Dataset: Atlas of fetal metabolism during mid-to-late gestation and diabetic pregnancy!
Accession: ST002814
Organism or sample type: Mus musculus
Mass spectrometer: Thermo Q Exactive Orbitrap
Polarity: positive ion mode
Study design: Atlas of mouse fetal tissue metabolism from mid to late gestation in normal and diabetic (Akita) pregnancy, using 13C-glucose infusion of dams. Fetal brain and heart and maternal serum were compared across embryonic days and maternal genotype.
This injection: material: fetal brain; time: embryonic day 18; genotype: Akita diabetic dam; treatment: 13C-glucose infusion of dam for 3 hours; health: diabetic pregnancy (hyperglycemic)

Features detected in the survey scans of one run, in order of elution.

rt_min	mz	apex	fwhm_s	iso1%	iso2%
3.71	114.061	1.9e4	29	-	-
3.71	355.171	1.3e4	16	-	-
3.71	246.097	1.2e4	16	-	-
3.71	347.149	1.1e4	13	-	-
3.71	200.164	9.8e3	38	-	-
3.77	228.268	5.8e4	38	-	-
3.77	139.042	1.7e4	22	-	-
3.77	283.139	1.6e4	44	-	-
3.77	124.039	1.2e4	41	-	-
3.77	205.988	1.0e4	16	-	-
3.77	136.104	9.9e3	16	-	-
3.77	226.180	9.1e3	25	-	-
3.77	321.165	9.1e3	16	-	-
3.82	220.145	1.0e5	44	-	-
3.82	192.069	6.9e4	22	-	-
3.82	333.176	6.6e4	19	-	-
3.82	114.099	6.2e4	29	-	-
3.82	115.087	5.3e4	19	-	-
3.82	271.092	5.1e4	38	-	-
3.82	218.102	5.0e4	48	-	-
3.82	253.093	4.5e4	35	-	-
3.82	114.051	4.4e4	13	-	-
3.82	413.123	4.1e4	51	-	-
3.82	152.037	3.5e4	38	-	-
3.82	126.066	3.0e4	48	-	-
3.82	128.071	2.6e4	127	-	-
3.82	95.061	1.8e4	44	-	-
3.82	262.192	1.7e4	45	-	-
3.82	371.166	1.4e4	13	-	-
3.82	104.099	1.3e4	89	-	-
3.87	212.011	9.6e4	45	-	-
3.87	142.069	9.4e4	38	18	69
3.87	325.153	8.3e4	32	-	-
3.87	115.063	5.5e4	35	-	-
3.87	146.117	4.2e4	48	-	-
3.87	227.124	4.0e4	25	-	-
3.87	103.054	3.9e4	16	-	-
3.87	136.048	3.8e4	38	-	-
3.87	279.131	2.8e4	16	-	-
3.87	212.052	2.7e4	89	-	-
3.87	300.289	2.7e4	22	-	-
3.87	365.206	2.3e4	118	-	-
3.87	332.185	2.3e4	270	-	-
3.87	252.089	2.2e4	42	-	-
3.87	423.083	2.2e4	32	-	-
3.87	141.021	1.8e4	22	-	-
3.87	339.140	1.8e4	19	-	-
3.87	174.127	1.2e4	86	-	-
3.93	166.078	1.6e5	25	-	-
3.93	166.107	1.4e5	32	-	-
3.93	385.196	1.3e5	25	18	-
3.93	212.062	1.2e5	29	-	-
3.93	210.050	6.3e4	22	-	-
3.93	166.114	5.0e4	22	-	-
3.93	333.110	4.4e4	19	-	-
3.93	114.070	3.9e4	35	-	-
3.93	355.092	3.3e4	22	-	-
3.93	114.063	3.2e4	16	-	-
3.93	302.305	3.1e4	32	-	-
3.93	352.123	3.0e4	45	-	-
3.93	294.154	2.8e4	32	-	-
3.93	383.180	2.4e4	25	-	-
3.93	158.096	2.4e4	42	-	-
3.93	113.060	1.8e4	25	-	-
3.93	178.035	1.7e4	96	-	-
3.93	410.173	1.5e4	16	-	-
3.93	141.047	1.4e4	19	-	-
3.93	114.072	1.4e4	19	-	-
3.93	158.170	1.3e4	25	-	-
3.93	110.071	1.3e4	41	-	-
3.93	171.172	1.3e4	54	-	-
3.93	352.197	1.2e4	13	-	-
3.93	248.163	1.2e4	45	-	-
3.93	114.058	1.1e4	16	-	-
3.93	114.074	1.1e4	13	-	-
3.98	331.164	1.8e5	16	27	-
3.98	404.217	1.5e5	26	27	-
3.98	228.232	1.5e5	48	17	-
3.98	167.083	1.1e5	26	-	-
3.98	212.084	9.5e4	131	-	-
3.98	181.052	8.2e4	35	-	-
3.98	188.068	7.7e4	22	-	-
3.98	114.079	5.7e4	29	-	-
3.98	190.086	4.8e4	26	-	-
3.98	336.191	3.9e4	35	-	-
3.98	114.035	3.5e4	29	-	-
3.98	138.055	3.1e4	29	-	-
3.98	186.076	3.0e4	42	-	-
3.98	120.116	2.9e4	19	-	-
3.98	207.113	2.9e4	26	-	-
3.98	107.049	2.5e4	19	-	-
3.98	152.057	2.4e4	38	-	-
3.98	77.038	2.4e4	16	-	-
3.98	204.042	2.3e4	19	-	-
3.98	167.069	2.3e4	29	-	-
3.98	269.149	2.2e4	19	-	-
3.98	248.064	2.0e4	29	-	-
3.98	254.123	1.9e4	29	-	-
3.98	257.168	1.8e4	112	-	-
3.98	327.154	1.8e4	19	-	-
3.98	225.134	1.7e4	95	-	-
3.98	418.171	1.6e4	19	-	-
3.98	201.123	1.4e4	64	-	-
3.98	141.084	1.1e4	22	-	-
4.03	166.031	1.9e5	22	-	-
4.03	212.127	1.2e5	19	-	-
4.03	212.177	9.5e4	48	-	-
4.03	166.095	7.5e4	22	-	-
4.03	103.055	7.3e4	19	-	-
4.03	118.065	6.8e4	19	-	-
4.03	149.060	6.6e4	26	-	-
4.03	166.102	5.4e4	16	-	-
4.03	131.049	4.4e4	22	-	-
4.03	170.092	4.1e4	29	-	-
4.03	149.081	3.9e4	35	-	-
4.03	166.097	3.9e4	26	-	-
4.03	454.118	3.8e4	19	-	-
4.03	244.063	3.1e4	26	-	-
4.03	326.145	3.0e4	29	-	-
4.03	246.133	2.9e4	140	-	-
4.03	180.032	2.8e4	32	-	-
4.03	203.102	2.5e4	55	-	-
4.03	548.295	2.2e4	19	-	-
4.03	478.253	2.2e4	13	-	-
4.03	514.128	2.1e4	13	-	-
4.03	437.169	2.1e4	26	-	-
4.03	517.201	2.0e4	13	-	-
4.03	144.081	1.8e4	26	-	-
4.03	180.102	1.6e4	128	-	-
4.03	599.161	1.6e4	13	-	-
4.03	172.110	1.5e4	29	-	-
4.03	169.086	1.5e4	76	-	-
4.03	278.187	1.3e4	29	-	-
4.03	104.082	1.3e4	22	-	-
4.03	189.087	1.3e4	41	-	-
4.08	120.066	9.0e4	147	-	-
4.08	213.094	7.1e4	32	-	-
4.08	267.058	5.9e4	32	-	-
4.08	184.118	5.5e4	25	-	-
4.08	382.200	5.5e4	42	-	-
4.08	227.138	4.7e4	42	-	-
4.08	166.117	4.3e4	19	-	-
4.08	472.180	4.0e4	22	-	-
4.08	371.031	3.8e4	32	-	-
4.08	174.076	3.2e4	60	-	-
4.08	148.133	2.5e4	19	-	-
4.08	456.064	2.4e4	19	-	-
4.08	329.083	2.3e4	29	-	-
4.08	91.054	2.2e4	38	-	-
4.08	374.105	2.1e4	22	-	-
4.08	150.076	1.9e4	25	-	-
4.08	166.050	1.8e4	26	-	-
4.08	289.175	1.6e4	16	-	-
4.08	164.074	1.6e4	29	-	-
4.08	239.102	1.5e4	19	-	-
4.08	356.154	1.4e4	38	-	-
4.08	225.123	1.3e4	83	-	-
4.08	262.143	1.3e4	96	-	-
4.14	113.035	1.7e5	32	-	-
4.14	478.145	1.7e5	35	24	-
4.14	252.124	6.7e4	22	-	-
4.14	212.132	5.7e4	29	-	-
4.14	176.091	5.2e4	115	-	-
4.14	269.074	3.5e4	29	-	-
4.14	302.159	2.7e4	16	-	-
4.14	301.139	2.0e4	26	-	-
4.14	227.114	2.0e4	29	-	-
4.14	251.128	1.9e4	16	-	-
4.14	322.106	1.7e4	32	-	-
4.14	168.123	1.5e4	35	-	-
4.14	104.059	1.4e4	35	-	-
4.14	249.090	1.4e4	19	-	-
4.19	119.070	7.0e4	26	-	-
4.19	258.080	4.8e4	26	-	-
4.19	330.059	4.6e4	32	-	-
4.19	159.062	3.2e4	42	-	-
4.19	380.190	2.4e4	54	-	-
4.19	101.060	2.2e4	19	-	-
4.19	255.134	2.1e4	26	-	-
4.19	211.108	1.8e4	16	-	-
4.19	479.051	1.7e4	25	-	-
4.19	117.066	1.3e4	25	-	-
4.25	250.104	1.1e5	19	-	-
4.25	158.081	7.5e4	67	-	-
4.25	254.140	4.4e4	16	-	-
4.25	289.040	3.8e4	32	-	-
4.25	271.139	3.4e4	32	-	-
4.25	247.092	3.3e4	29	-	-
4.25	226.107	1.3e4	77	-	-
4.25	362.084	1.2e4	35	-	-
4.30	132.117	1.3e5	13	-	-
4.30	137.051	9.5e4	29	-	-
4.30	137.050	6.8e4	29	-	-
4.30	148.096	6.2e4	32	-	-
4.30	362.120	5.1e4	19	-	-
4.30	137.067	3.9e4	26	-	-
4.30	182.103	3.7e4	23	-	-
4.30	275.159	3.7e4	16	-	-
4.30	168.087	3.7e4	23	-	-
4.30	208.098	3.4e4	19	-	-
4.30	601.333	3.1e4	42	-	-
4.30	660.094	1.4e4	23	-	-
4.30	320.096	1.3e4	32	-	-
4.30	274.273	1.3e4	23	-	-
4.30	422.183	1.2e4	23	-	-
4.35	307.150	1.4e5	32	12	-
4.35	132.096	1.3e5	13	-	-
4.35	200.237	1.2e5	42	14	-
4.35	154.072	8.6e4	23	-	-
4.35	212.112	7.2e4	16	-	-
4.35	268.175	5.7e4	19	-	-
4.35	324.128	4.8e4	45	-	-
4.35	186.087	4.8e4	35	-	-
4.35	188.091	4.3e4	45	-	-
4.35	268.025	3.3e4	29	-	-
4.35	118.050	3.3e4	26	-	-
4.35	200.054	3.2e4	35	-	-
4.35	144.121	2.8e4	32	-	-
4.35	449.008	2.4e4	42	-	-
4.35	438.196	2.3e4	16	-	-
4.35	231.107	2.2e4	26	-	-
4.35	241.106	1.9e4	38	-	-
4.35	215.102	1.6e4	105	-	-
4.35	174.055	1.6e4	26	-	-
4.41	222.107	1.8e5	32	21	19
4.41	273.084	1.6e5	29	13	-
4.41	132.084	1.3e5	19	-	-
4.41	137.040	1.3e5	19	-	-
4.41	212.014	1.1e5	13	-	-
4.41	267.133	9.3e4	39	-	-
4.41	137.027	8.4e4	23	-	-
4.41	132.091	6.4e4	32	-	-
4.41	269.137	6.0e4	35	-	-
4.41	137.038	5.6e4	19	-	-
4.41	132.080	5.4e4	19	-	-
4.41	137.035	4.9e4	19	-	-
4.41	233.113	4.9e4	32	-	-
4.41	132.110	4.6e4	35	-	-
4.41	161.092	4.0e4	22	-	-
4.41	350.143	3.7e4	26	-	-
4.41	137.023	3.6e4	32	-	-
4.41	137.057	3.5e4	39	-	-
4.41	129.102	3.4e4	16	-	-
4.41	162.022	3.2e4	26	-	-
4.41	253.129	2.6e4	39	-	-
4.41	119.035	2.5e4	32	-	-
4.41	326.180	1.9e4	32	-	-
4.41	263.196	1.8e4	29	-	-
4.41	141.091	1.5e4	26	-	-
4.41	256.104	1.0e4	19	-	-
4.46	345.130	1.9e5	23	15	-
4.46	192.065	1.1e5	26	-	-
4.46	133.099	1.1e5	45	-	-
4.46	350.191	1.1e5	29	31	29
4.46	217.068	7.8e4	38	-	-
4.46	198.087	6.6e4	32	-	-
4.46	204.111	5.9e4	13	-	-
4.46	197.113	4.1e4	13	-	-
4.46	420.179	4.0e4	26	-	-
4.46	184.060	3.4e4	22	-	-
4.46	322.160	3.3e4	29	-	-
4.46	371.236	3.2e4	48	-	-
4.46	210.079	3.0e4	41	-	-
4.46	353.201	2.8e4	23	-	-
4.46	176.065	2.7e4	26	-	-
4.46	455.222	2.0e4	23	-	-
4.46	168.077	2.0e4	32	-	-
4.46	243.170	2.0e4	26	-	-
4.46	346.110	1.7e4	32	-	-
4.46	178.086	1.7e4	29	-	-
4.46	122.081	1.5e4	121	-	-
4.52	241.079	1.6e5	35	-	-
4.52	204.201	1.4e5	19	-	-
4.52	197.078	1.2e5	19	-	-
4.52	231.073	1.1e5	29	-	-
4.52	190.082	5.7e4	32	-	-
4.52	165.086	5.1e4	23	-	-
4.52	413.140	5.0e4	41	-	-
4.52	244.089	4.9e4	35	-	-
4.52	136.075	4.2e4	26	-	-
4.52	377.117	3.6e4	26	-	-
4.52	144.147	3.5e4	29	-	-
4.52	300.120	3.3e4	38	-	-
4.52	268.258	3.1e4	23	-	-
4.52	152.070	3.0e4	29	-	-
4.52	145.049	2.8e4	38	-	-
4.52	206.209	2.4e4	32	-	-
4.52	133.145	2.4e4	38	-	-
4.52	126.066	1.7e4	29	-	-
4.52	325.178	1.5e4	29	-	-
4.52	299.171	1.4e4	32	-	-
4.57	130.050	1.4e5	54	17	23
4.57	200.176	8.6e4	19	-	-
4.57	132.122	6.5e4	45	-	-
4.57	122.069	5.4e4	25	-	-
4.57	364.135	4.6e4	29	-	-
4.57	311.039	4.5e4	26	-	-
4.57	243.086	3.4e4	35	-	-
4.57	121.057	3.0e4	25	-	-
4.57	204.162	3.0e4	35	-	-
4.57	204.142	3.0e4	35	-	-
4.57	204.099	2.5e4	19	-	-
4.57	342.310	2.5e4	29	-	-
4.57	366.211	2.4e4	16	-	-
4.57	257.053	2.4e4	29	-	-
4.57	370.114	2.1e4	38	-	-
4.57	204.146	2.0e4	19	-	-
4.57	268.095	1.9e4	29	-	-
4.57	321.041	1.4e4	19	-	-
4.62	187.107	8.5e4	32	-	-
4.62	204.107	2.6e4	16	-	-
4.62	206.139	2.4e4	16	-	-
4.62	268.189	2.0e4	13	-	-
4.62	204.080	1.7e4	25	-	-
4.68	132.109	7.6e4	41	-	-
4.68	102.066	7.5e4	32	-	-
4.68	164.091	6.3e4	54	-	-
4.68	134.108	6.2e4	28	-	-
4.68	137.063	5.8e4	38	-	-
4.68	186.112	5.1e4	38	-	-
4.68	85.028	4.8e4	16	-	-
4.68	205.121	4.5e4	25	-	-
4.68	242.082	3.7e4	38	-	-
4.68	206.162	2.3e4	29	-	-
4.68	127.123	1.6e4	19	-	-
4.68	388.134	1.3e4	19	-	-
4.73	132.098	1.8e5	25	9	-
4.73	370.233	1.5e5	48	-	-
4.73	204.155	1.1e5	29	-	-
4.73	320.181	1.1e5	28	19	-
4.73	133.108	7.4e4	41	-	-
4.73	514.311	6.2e4	38	-	-
4.73	202.118	5.9e4	38	-	-
4.73	193.154	2.8e4	13	-	-
4.73	227.042	2.5e4	13	-	-
4.73	204.103	2.1e4	29	-	-
4.73	217.063	1.9e4	16	-	-
4.73	371.217	1.6e4	22	-	-
4.73	198.123	1.5e4	22	-	-
4.78	132.107	1.9e5	45	-	-
4.78	211.069	1.6e5	28	-	-
4.78	132.106	1.1e5	48	-	-
4.78	204.133	1.1e5	35	-	-
4.78	427.107	7.8e4	16	-	-
4.78	118.094	6.6e4	19	-	-
4.78	118.096	5.4e4	38	-	-
4.78	132.079	4.0e4	16	-	-
4.78	392.147	2.6e4	25	-	-
4.78	416.027	2.3e4	32	-	-
4.78	213.075	2.1e4	19	-	-
4.78	155.106	1.9e4	38	-	-
4.78	279.101	1.7e4	44	-	-
4.78	282.100	1.7e4	25	-	-
4.78	302.206	1.2e4	32	-	-
4.83	150.108	1.8e5	28	-	-
4.83	192.159	1.5e5	16	-	-
4.83	118.079	5.6e4	35	-	-
4.83	194.022	4.2e4	19	-	-
4.83	146.165	3.0e4	25	-	-
4.83	172.040	3.0e4	13	-	-
4.83	368.148	2.7e4	13	-	-
4.83	150.045	2.5e4	16	-	-
4.83	191.102	2.0e4	32	-	-
4.83	132.991	1.9e4	19	-	-
4.83	234.982	1.6e4	29	-	-
4.89	400.182	1.7e5	31	19	-
4.89	204.198	8.4e4	25	-	-
4.89	204.043	7.1e4	10	-	-
4.89	338.137	6.9e4	25	-	-
4.89	388.189	6.9e4	28	-	-
4.89	204.151	5.7e4	22	-	-
4.89	102.055	4.7e4	35	-	-
4.89	235.164	4.6e4	25	-	-
4.89	332.096	3.2e4	22	-	-
4.89	201.196	2.5e4	22	-	-
4.89	559.149	2.2e4	13	-	-
4.89	270.084	2.0e4	28	-	-
4.89	178.035	1.3e4	38	-	-
4.94	150.077	1.9e5	19	-	-
4.94	418.138	1.9e5	28	24	-
4.94	341.135	1.8e5	22	21	-
4.94	132.117	1.6e5	19	-	-
4.94	150.037	1.5e5	19	-	-
4.94	150.064	1.4e5	28	-	-
4.94	132.084	1.2e5	32	-	-
4.94	118.092	1.2e5	35	-	-
4.94	150.063	8.8e4	25	-	-
4.94	150.066	7.8e4	31	-	-
4.94	136.042	7.6e4	29	-	-
4.94	150.083	5.0e4	22	-	-
4.94	150.034	4.1e4	28	-	-
4.94	362.148	4.1e4	25	-	-
4.94	227.063	4.0e4	28	-	-
4.94	336.176	2.8e4	25	-	-
4.94	176.139	2.4e4	25	-	-
4.94	502.156	2.4e4	16	-	-
4.94	227.113	2.0e4	28	-	-
4.94	184.064	1.7e4	32	-	-
4.94	325.143	1.6e4	51	-	-
4.94	133.048	1.5e4	19	-	-
